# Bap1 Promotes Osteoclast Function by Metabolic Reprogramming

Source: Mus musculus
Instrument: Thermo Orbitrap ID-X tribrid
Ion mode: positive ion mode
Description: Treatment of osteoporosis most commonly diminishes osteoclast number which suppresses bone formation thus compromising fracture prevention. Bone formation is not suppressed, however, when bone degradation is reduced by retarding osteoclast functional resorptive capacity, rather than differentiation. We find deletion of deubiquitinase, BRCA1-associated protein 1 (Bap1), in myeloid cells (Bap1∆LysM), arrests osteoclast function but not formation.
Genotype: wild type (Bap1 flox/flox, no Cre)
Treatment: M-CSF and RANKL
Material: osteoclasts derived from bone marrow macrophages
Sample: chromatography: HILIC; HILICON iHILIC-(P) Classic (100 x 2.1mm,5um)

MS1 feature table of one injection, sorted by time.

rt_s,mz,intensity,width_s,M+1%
10,102.128,1.2e5,12,-
10,115.087,9.6e4,6,-
10,83.060,6.7e4,15,-
10,137.082,6.1e4,12,-
10,109.076,4.4e4,8,-
10,110.071,4.1e4,40,-
10,276.196,3.0e4,8,-
10,125.082,2.6e4,8,-
10,128.082,2.4e4,6,-
10,113.107,2.0e4,13,-
10,126.055,1.9e4,40,-
10,415.211,1.7e4,6,-
10,161.082,1.4e4,12,-
10,98.060,1.3e4,10,-
10,84.081,1.0e4,12,-
10,152.107,9.2e3,38,-
12,202.180,5.3e4,42,-
12,99.055,5.2e4,6,-
12,170.118,4.5e4,42,11
12,124.076,3.4e4,40,-
12,131.118,3.2e4,43,-
12,304.300,3.2e4,8,-
12,122.071,3.1e4,42,-
12,145.134,2.7e4,40,-
12,228.196,2.7e4,42,-
12,171.149,2.3e4,13,-
12,114.091,2.2e4,29,-
12,194.084,2.2e4,27,-
12,112.087,2.2e4,34,-
12,152.082,2.1e4,42,-
12,128.107,2.0e4,12,-
12,111.055,2.0e4,38,-
12,338.342,2.0e4,40,-
12,222.149,2.0e4,38,-
12,86.060,1.9e4,42,-
12,141.091,1.8e4,40,-
12,157.134,1.8e4,10,-
12,158.154,1.7e4,42,-
12,239.139,1.7e4,42,-
12,123.067,1.7e4,38,-
12,181.122,1.5e4,38,-
12,125.090,1.5e4,36,-
12,110.060,1.5e4,38,-
12,113.071,1.5e4,40,-
12,128.071,1.5e4,40,-
12,159.113,1.5e4,40,-
12,138.066,1.5e4,38,-
12,149.082,1.5e4,17,-
12,96.044,1.4e4,38,-
12,126.077,1.4e4,12,-
12,120.056,1.4e4,40,-
12,169.097,1.4e4,25,-
12,428.275,1.4e4,10,-
12,112.076,1.4e4,17,-
12,163.098,1.4e4,10,-
12,172.133,1.4e4,19,-
12,153.091,1.4e4,15,-
12,168.077,1.3e4,40,-
12,194.118,1.3e4,40,-
12,193.134,1.2e4,40,-
12,142.123,1.2e4,13,-
12,148.087,1.2e4,40,-
12,192.088,1.2e4,12,-
12,69.045,1.2e4,8,-
12,141.066,1.1e4,36,-
12,140.082,1.1e4,38,-
12,191.104,1.1e4,13,-
12,136.087,1.1e4,17,-
12,154.098,1.0e4,27,-
12,136.076,9.8e3,36,-
12,99.092,9.5e3,8,-
12,149.071,9.3e3,36,-
12,180.102,9.3e3,15,-
12,102.066,9.3e3,21,-
12,97.040,9.1e3,15,-
12,427.378,9.1e3,11,-
12,156.077,9.0e3,8,-
12,117.102,9.0e3,11,-
12,133.076,8.6e3,27,-
12,209.117,8.4e3,29,-
14,91.029,1.3e5,19,-
14,151.087,2.5e4,40,-
14,137.096,2.2e4,41,-
14,87.092,1.8e4,13,-
14,101.060,1.8e4,40,-
14,126.066,1.5e4,40,-
14,127.087,1.4e4,29,-
14,179.107,1.3e4,36,-
14,366.248,1.3e4,9,-
14,183.102,1.2e4,40,-
14,227.128,1.2e4,17,-
14,135.067,1.1e4,25,-
14,132.066,1.0e4,36,-
14,255.159,9.9e3,38,-
14,167.081,9.5e3,19,-
14,394.244,9.4e3,30,-
14,346.222,8.5e3,36,-
14,158.118,8.4e3,17,-
14,241.155,8.4e3,23,-
16,125.071,8.5e4,9,-
